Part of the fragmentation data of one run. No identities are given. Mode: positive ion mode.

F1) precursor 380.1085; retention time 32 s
[
149.028(5%)
152.025(4%)
155.030(17%)
158.997(4%)
161.029(8%)
170.033(11%)
179.039(5%)
182.034(8%)
191.039(28%)
200.044(100%)
203.053(78%)
209.049(9%)
216.123(7%)
219.018(5%)
]

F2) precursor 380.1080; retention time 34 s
[
140.024(4%)
155.028(14%)
161.028(8%)
164.035(4%)
170.036(7%)
179.040(5%)
182.036(7%)
191.039(31%)
200.044(100%)
203.052(90%)
209.050(7%)
216.122(5%)
219.018(7%)
295.168(5%)
]

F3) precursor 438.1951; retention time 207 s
[
212.129(100%)
230.138(89%)
275.139(84%)
357.187(89%)
420.182(86%)
435.212(79%)
]

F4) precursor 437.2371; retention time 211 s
[
191.033(3%)
230.141(2%)
273.166(5%)
435.220(79%)
437.235(100%)
]

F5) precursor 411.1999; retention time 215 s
[
409.184(27%)
411.199(100%)
]

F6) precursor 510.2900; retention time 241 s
[
142.121(3%)
198.139(3%)
198.186(100%)
199.187(18%)
216.197(10%)
287.055(3%)
328.108(3%)
]

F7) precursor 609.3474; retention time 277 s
[
303.047(4%)
395.028(5%)
607.335(6%)
609.347(100%)
]

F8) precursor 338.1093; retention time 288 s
[
249.150(18%)
293.172(100%)
]

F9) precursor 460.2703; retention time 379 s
[
107.085(6%)
119.086(100%)
120.087(7%)
129.055(5%)
135.081(48%)
136.083(8%)
189.167(6%)
207.172(12%)
217.121(13%)
231.137(5%)
441.346(6%)
]

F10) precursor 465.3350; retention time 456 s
[
316.059(5%)
463.315(13%)
465.337(100%)
]

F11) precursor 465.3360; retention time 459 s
[
133.097(4%)
463.307(33%)
465.335(100%)
]

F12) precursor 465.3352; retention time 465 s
[
119.088(3%)
462.307(6%)
463.305(21%)
465.336(100%)
]

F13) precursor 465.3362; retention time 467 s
[
133.085(4%)
135.117(5%)
201.168(5%)
203.179(10%)
219.175(7%)
283.174(5%)
409.347(11%)
410.352(9%)
427.368(3%)
428.367(3%)
462.300(4%)
463.307(15%)
463.360(4%)
465.335(100%)
]

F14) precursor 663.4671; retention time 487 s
[
184.072(2%)
203.055(2%)
565.409(2%)
661.442(3%)
663.467(100%)
]

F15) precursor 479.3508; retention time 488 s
[
477.267(3%)
477.335(100%)
479.353(71%)
]

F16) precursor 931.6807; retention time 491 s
[
477.336(100%)
478.340(32%)
479.346(15%)
480.354(3%)
481.336(2%)
]

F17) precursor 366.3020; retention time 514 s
[
97.031(5%)
113.059(4%)
121.054(5%)
124.040(100%)
125.043(8%)
126.043(4%)
138.058(4%)
142.051(41%)
143.054(4%)
348.288(9%)
366.301(69%)
]

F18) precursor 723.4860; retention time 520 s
[
155.013(13%)
239.239(16%)
277.218(21%)
313.274(16%)
351.256(8%)
393.243(9%)
467.375(100%)
468.378(32%)
507.406(71%)
508.410(26%)
589.486(49%)
590.487(25%)
607.496(27%)
608.502(11%)
]

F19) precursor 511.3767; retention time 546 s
[
184.074(4%)
508.586(10%)
509.353(6%)
509.585(4%)
511.379(100%)
]

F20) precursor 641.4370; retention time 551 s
[
303.142(5%)
502.338(6%)
641.437(100%)
]

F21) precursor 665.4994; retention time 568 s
[
123.117(2%)
159.114(2%)
259.210(2%)
353.231(4%)
409.254(2%)
571.470(3%)
622.043(2%)
662.470(4%)
663.480(16%)
663.946(2%)
665.499(100%)
]

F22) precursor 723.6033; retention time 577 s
[
148.999(2%)
313.275(2%)
467.381(2%)
577.520(2%)
578.522(2%)
600.506(2%)
601.525(2%)
603.539(2%)
622.477(2%)
623.502(4%)
629.489(1%)
720.478(3%)
721.482(3%)
723.605(100%)
]

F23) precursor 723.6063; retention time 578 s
[
147.119(4%)
148.997(3%)
577.519(5%)
599.505(5%)
600.510(7%)
601.513(4%)
603.529(5%)
623.497(5%)
625.511(5%)
627.468(4%)
629.491(3%)
720.481(4%)
721.484(7%)
723.603(100%)
]

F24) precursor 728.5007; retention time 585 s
[
337.101(2%)
447.295(2%)
505.339(2%)
601.522(3%)
603.539(8%)
604.550(3%)
605.554(8%)
606.561(2%)
629.479(5%)
630.481(2%)
631.505(2%)
725.514(3%)
726.504(2%)
728.499(100%)
]

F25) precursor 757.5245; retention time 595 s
[
117.090(2%)
148.997(3%)
175.132(2%)
184.074(52%)
185.078(3%)
186.128(2%)
505.331(2%)
575.502(8%)
599.524(2%)
631.567(7%)
632.574(5%)
754.541(4%)
755.464(6%)
757.521(100%)
]

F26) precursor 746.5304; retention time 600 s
[
115.075(13%)
117.091(19%)
184.074(100%)
387.239(14%)
389.255(15%)
445.278(16%)
447.295(19%)
505.341(13%)
563.372(12%)
601.522(12%)
602.524(56%)
603.534(20%)
621.421(14%)
743.503(12%)
]

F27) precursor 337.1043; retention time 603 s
[
88.077(100%)
337.106(68%)
]

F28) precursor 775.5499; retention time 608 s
[
117.092(36%)
175.133(30%)
184.074(66%)
233.174(22%)
389.252(41%)
447.296(53%)
505.337(35%)
563.380(31%)
621.417(37%)
631.570(21%)
633.583(100%)
634.595(40%)
679.460(30%)
737.503(21%)
]

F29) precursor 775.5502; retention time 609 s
[
115.075(32%)
117.091(38%)
157.121(23%)
175.134(52%)
184.074(87%)
233.177(25%)
389.254(43%)
447.296(49%)
505.333(37%)
563.377(39%)
605.551(26%)
621.421(37%)
633.584(100%)
634.587(36%)
]

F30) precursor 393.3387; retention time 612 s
[
95.087(14%)
109.029(26%)
127.039(100%)
128.040(8%)
141.058(10%)
145.104(7%)
155.073(9%)
169.087(12%)
183.100(9%)
197.120(11%)
211.143(9%)
239.164(12%)
267.190(7%)
323.263(9%)
]

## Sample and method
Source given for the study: food metagenome
Mass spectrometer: maXis
Preparation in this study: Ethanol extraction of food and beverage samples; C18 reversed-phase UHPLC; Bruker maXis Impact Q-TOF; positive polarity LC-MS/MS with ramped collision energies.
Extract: ethanol
Method: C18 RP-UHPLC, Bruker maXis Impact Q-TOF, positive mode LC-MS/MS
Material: food and beverage
Project: Global Foodomics dataset 3500
